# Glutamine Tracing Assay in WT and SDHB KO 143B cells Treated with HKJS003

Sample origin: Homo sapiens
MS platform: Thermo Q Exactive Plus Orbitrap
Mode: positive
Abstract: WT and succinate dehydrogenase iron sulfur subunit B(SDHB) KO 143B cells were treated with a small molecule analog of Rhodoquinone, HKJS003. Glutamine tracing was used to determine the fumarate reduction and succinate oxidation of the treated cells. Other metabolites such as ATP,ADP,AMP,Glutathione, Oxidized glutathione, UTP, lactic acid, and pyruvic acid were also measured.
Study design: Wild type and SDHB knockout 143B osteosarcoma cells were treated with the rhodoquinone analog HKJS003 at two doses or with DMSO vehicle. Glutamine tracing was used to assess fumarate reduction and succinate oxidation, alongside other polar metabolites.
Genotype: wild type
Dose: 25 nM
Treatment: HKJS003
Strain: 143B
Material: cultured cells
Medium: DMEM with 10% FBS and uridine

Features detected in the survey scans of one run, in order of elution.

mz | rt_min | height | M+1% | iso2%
84.064 | 15.79 | 3.0e4 | - | -
209.117 | 15.79 | 2.7e4 | - | -
150.078 | 15.83 | 4.0e4 | - | -
154.134 | 15.83 | 3.8e4 | - | -
118.091 | 15.86 | 5.3e4 | - | -
88.079 | 15.86 | 4.3e4 | - | -
161.096 | 15.86 | 3.5e4 | - | -
89.073 | 15.86 | 3.2e4 | - | -
179.143 | 15.86 | 3.2e4 | - | -
153.139 | 15.86 | 3.1e4 | - | -
186.124 | 15.88 | 3.3e4 | - | -
130.169 | 15.88 | 3.1e4 | - | -
300.253 | 15.91 | 3.9e4 | - | -
201.112 | 15.91 | 3.5e4 | - | -
375.014 | 15.91 | 2.8e4 | - | -
119.086 | 15.93 | 8.8e4 | - | -
379.969 | 15.96 | 5.2e4 | - | -
102.055 | 15.96 | 4.2e4 | - | -
198.149 | 15.98 | 3.9e4 | - | -
133.080 | 15.98 | 3.7e4 | - | -
147.113 | 15.98 | 3.5e4 | - | -
111.044 | 15.98 | 3.1e4 | - | -
239.128 | 15.98 | 3.0e4 | - | -
222.921 | 15.98 | 3.0e4 | - | -
186.912 | 16.00 | 3.7e4 | - | -
150.103 | 16.00 | 3.5e4 | - | -
177.128 | 16.00 | 3.5e4 | - | -
134.097 | 16.00 | 3.4e4 | - | -
115.076 | 16.03 | 4.2e4 | - | -
304.176 | 16.03 | 3.8e4 | - | -
153.077 | 16.03 | 3.7e4 | - | -
172.112 | 16.05 | 4.4e4 | - | -
761.221 | 16.05 | 4.0e4 | - | -
351.938 | 16.08 | 3.5e4 | - | -
229.236 | 16.08 | 3.0e4 | - | -
150.128 | 16.10 | 4.5e4 | - | -
170.093 | 16.10 | 3.5e4 | - | -
137.082 | 16.10 | 3.4e4 | - | -
274.201 | 16.10 | 3.1e4 | - | -
133.101 | 16.12 | 4.2e4 | - | -
